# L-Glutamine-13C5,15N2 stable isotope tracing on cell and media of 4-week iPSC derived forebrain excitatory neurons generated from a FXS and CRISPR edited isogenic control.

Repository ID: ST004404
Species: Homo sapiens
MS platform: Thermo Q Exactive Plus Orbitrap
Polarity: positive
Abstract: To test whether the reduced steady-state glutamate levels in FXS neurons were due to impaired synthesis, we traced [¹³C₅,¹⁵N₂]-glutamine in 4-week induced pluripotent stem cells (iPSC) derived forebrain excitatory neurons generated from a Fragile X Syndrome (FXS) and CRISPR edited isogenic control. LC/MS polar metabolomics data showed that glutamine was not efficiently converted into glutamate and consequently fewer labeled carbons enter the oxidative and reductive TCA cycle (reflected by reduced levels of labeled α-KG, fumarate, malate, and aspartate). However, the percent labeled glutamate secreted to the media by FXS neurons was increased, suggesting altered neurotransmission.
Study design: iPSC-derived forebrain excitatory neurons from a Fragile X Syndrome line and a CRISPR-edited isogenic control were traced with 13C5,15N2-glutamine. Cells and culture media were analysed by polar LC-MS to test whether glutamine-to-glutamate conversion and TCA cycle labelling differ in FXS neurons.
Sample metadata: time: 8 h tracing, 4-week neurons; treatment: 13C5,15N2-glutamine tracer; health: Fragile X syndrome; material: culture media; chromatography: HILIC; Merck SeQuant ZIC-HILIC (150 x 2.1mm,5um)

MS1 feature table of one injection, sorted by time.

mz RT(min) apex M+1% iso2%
207.113 4.82 4.4e5 - -
149.060 4.82 4.3e5 13 -
223.119 4.82 4.3e5 - -
276.144 4.82 4.2e5 16 -
91.055 4.82 3.1e5 - -
260.072 4.82 2.3e5 - -
208.118 4.82 2.1e5 - -
277.199 4.82 1.8e5 - -
428.276 4.82 1.8e5 - -
125.098 4.82 1.4e5 - -
316.137 4.82 1.2e5 - -
105.070 4.82 8.2e4 - -
585.112 4.82 6.6e4 - -
178.086 4.82 6.0e4 - -
310.216 4.82 5.6e4 - -
735.572 4.82 4.8e4 - -
267.174 4.84 4.4e5 18 -
241.155 4.84 2.0e5 - -
224.112 4.84 1.9e5 - -
284.197 4.84 1.8e5 - -
121.078 4.84 1.4e5 - -
116.127 4.84 6.9e4 - -
111.067 4.84 6.7e4 - -
191.180 4.84 6.6e4 - -
182.104 4.84 6.6e4 - -
113.060 4.84 6.3e4 - -
105.074 4.84 5.9e4 - -
218.103 4.84 5.6e4 - -
245.150 4.84 5.4e4 - -
135.117 4.84 5.4e4 - -
551.169 4.87 1.9e5 - -
159.028 4.87 1.8e5 - -
371.086 4.87 1.6e5 - -
130.123 4.87 1.4e5 - -
253.122 4.87 8.1e4 - -
138.049 4.87 7.6e4 - -
136.112 4.87 5.3e4 - -
155.093 4.89 9.3e4 - -
408.037 4.89 7.9e4 - -
295.158 4.91 1.4e5 - -
253.085 4.91 8.5e4 - -
436.342 4.91 6.3e4 - -
250.080 4.94 1.9e5 - -
73.085 4.94 1.4e5 - -
208.064 4.94 1.3e5 - -
198.124 4.94 1.3e5 - -
158.165 4.94 1.2e5 - -
263.110 4.94 7.8e4 - -
283.070 4.96 5.9e5 - -
146.165 4.96 4.1e5 - -
214.065 4.96 2.9e5 - -
404.185 4.96 2.9e5 - -
150.103 4.96 1.7e5 - -
182.165 4.96 1.5e5 - -
155.154 4.96 1.3e5 - -
455.188 4.96 8.7e4 - -
187.108 4.96 7.6e4 - -
181.097 4.96 6.1e4 - -
87.045 4.96 5.7e4 - -
183.113 4.96 5.2e4 - -
70.066 4.99 2.9e5 - -
228.098 4.99 2.2e5 - -
220.069 4.99 1.2e5 - -
146.027 4.99 1.2e5 - -
612.122 4.99 7.5e4 - -
127.123 4.99 6.6e4 - -
200.237 4.99 6.6e4 - -
284.961 4.99 6.2e4 - -
137.065 4.99 5.6e4 - -
472.176 5.01 2.4e5 - -
337.147 5.01 8.3e4 - -
163.133 5.01 8.1e4 - -
125.038 5.01 7.2e4 - -
398.232 5.01 6.5e4 - -
761.588 5.01 6.2e4 - -
154.134 5.01 5.9e4 - -
208.170 5.01 5.6e4 - -
466.197 5.03 3.1e5 - -
198.076 5.03 1.8e5 - -
482.197 5.03 1.4e5 - -
183.088 5.03 1.4e5 - -
543.151 5.03 9.7e4 - -
365.207 5.03 7.8e4 - -
268.212 5.03 7.2e4 - -
360.180 5.03 7.1e4 - -
305.136 5.03 7.0e4 - -
286.310 5.03 6.2e4 - -
710.275 5.06 2.2e5 53 -
298.154 5.06 1.4e5 - -
164.038 5.06 1.1e5 - -
532.254 5.06 7.4e4 - -
269.211 5.06 5.7e4 - -
720.295 5.08 2.4e5 - -
184.181 5.08 1.8e5 - -
352.165 5.08 1.0e5 - -
502.186 5.08 9.7e4 - -
521.170 5.11 2.8e5 - -
570.155 5.11 1.4e5 - -
781.246 5.11 1.0e5 - -
124.040 5.11 8.2e4 - -
153.085 5.11 6.4e4 - -
759.267 5.13 3.9e5 49 -
213.094 5.13 8.7e4 - -
165.077 5.13 8.6e4 - -
146.154 5.13 7.8e4 - -
169.097 5.15 2.6e5 - -
152.071 5.15 2.5e5 - -
129.066 5.15 1.6e5 - -
100.040 5.15 1.0e5 - -
127.050 5.15 9.3e4 - -
74.061 5.18 6.9e5 - -
239.071 5.18 3.6e5 - -
117.139 5.18 2.4e5 - -
328.210 5.18 2.2e5 - -
164.082 5.18 1.2e5 - -
171.153 5.18 1.1e5 - -
169.134 5.18 1.0e5 - -
133.099 5.20 5.1e5 - -
198.098 5.20 2.9e5 - -
210.197 5.20 2.8e5 - -
120.056 5.20 1.3e5 - -
201.098 5.20 1.3e5 - -
159.149 5.20 1.0e5 - -
131.082 5.20 9.5e4 - -
157.134 5.22 2.7e5 - -
179.064 5.22 2.3e5 - -
535.120 5.22 1.8e5 - -
143.118 5.22 1.5e5 - -
534.124 5.22 1.4e5 - -
142.097 5.22 1.0e5 - -
200.176 5.25 4.9e5 - -
168.077 5.25 4.0e5 - -
99.092 5.25 3.1e5 - -
216.232 5.25 1.5e5 - -
79.478 5.25 1.4e5 - -
198.084 5.27 6.6e5 - -
173.129 5.27 5.9e5 - -
262.165 5.27 2.7e5 - -
299.044 5.27 2.6e5 - -
91.030 5.27 1.8e5 - -
132.097 5.27 1.7e5 - -
256.132 5.27 1.6e5 - -
185.092 5.27 1.5e5 - -
538.119 5.27 1.4e5 - -
198.069 5.27 1.2e5 - -
198.078 5.30 4.6e5 - -
162.076 5.30 1.5e5 - -
74.061 5.32 6.5e5 - -
70.066 5.32 2.7e5 - -
461.218 5.32 2.7e5 - -
166.098 5.32 2.1e5 - -
89.071 5.32 1.8e5 - -
133.099 5.34 6.2e5 - -
481.206 5.34 2.9e5 - -
726.288 5.34 2.5e5 - -
81.920 5.34 2.0e5 - -
95.061 5.37 6.4e5 - -
239.078 5.37 6.1e5 - -
740.285 5.37 2.8e5 - -
76.076 5.39 6.4e5 - -
238.985 5.39 5.5e5 - -
242.099 5.39 3.2e5 - -
243.106 5.39 3.1e5 - -
155.118 5.39 1.9e5 - -
137.071 5.39 1.9e5 - -
180.077 5.41 7.2e5 - -
199.084 5.41 6.4e5 - -
533.124 5.41 3.7e5 - -
141.066 5.41 2.6e5 - -
726.790 5.41 2.0e5 99 -
608.238 5.41 1.6e5 - -
760.360 5.44 3.3e5 - -
91.030 5.44 2.3e5 - -
128.082 5.44 2.0e5 - -
165.113 5.44 1.5e5 - -
74.061 5.46 4.8e5 - -
179.093 5.46 1.8e5 - -
149.071 5.46 1.5e5 - -
238.989 5.48 5.1e5 - -
241.097 5.48 5.0e5 - -
977.382 5.48 4.6e5 - -
79.478 5.48 2.7e5 - -
338.211 5.48 2.5e5 - -
237.091 5.48 2.5e5 - -
284.156 5.48 2.2e5 - -
75.056 5.48 1.5e5 - -
99.091 5.51 5.5e5 - -
152.037 5.51 5.5e5 - -
286.168 5.51 2.1e5 - -
517.157 5.51 2.0e5 - -
481.196 5.51 1.7e5 - -
116.144 5.51 1.6e5 - -
87.094 5.53 5.1e5 - -
516.164 5.53 2.9e5 - -
953.902 5.53 2.9e5 - -
119.300 5.53 2.6e5 - -
174.149 5.53 2.5e5 - -
148.087 5.53 1.8e5 - -
221.096 5.56 4.2e5 - -
377.218 5.56 4.0e5 - -
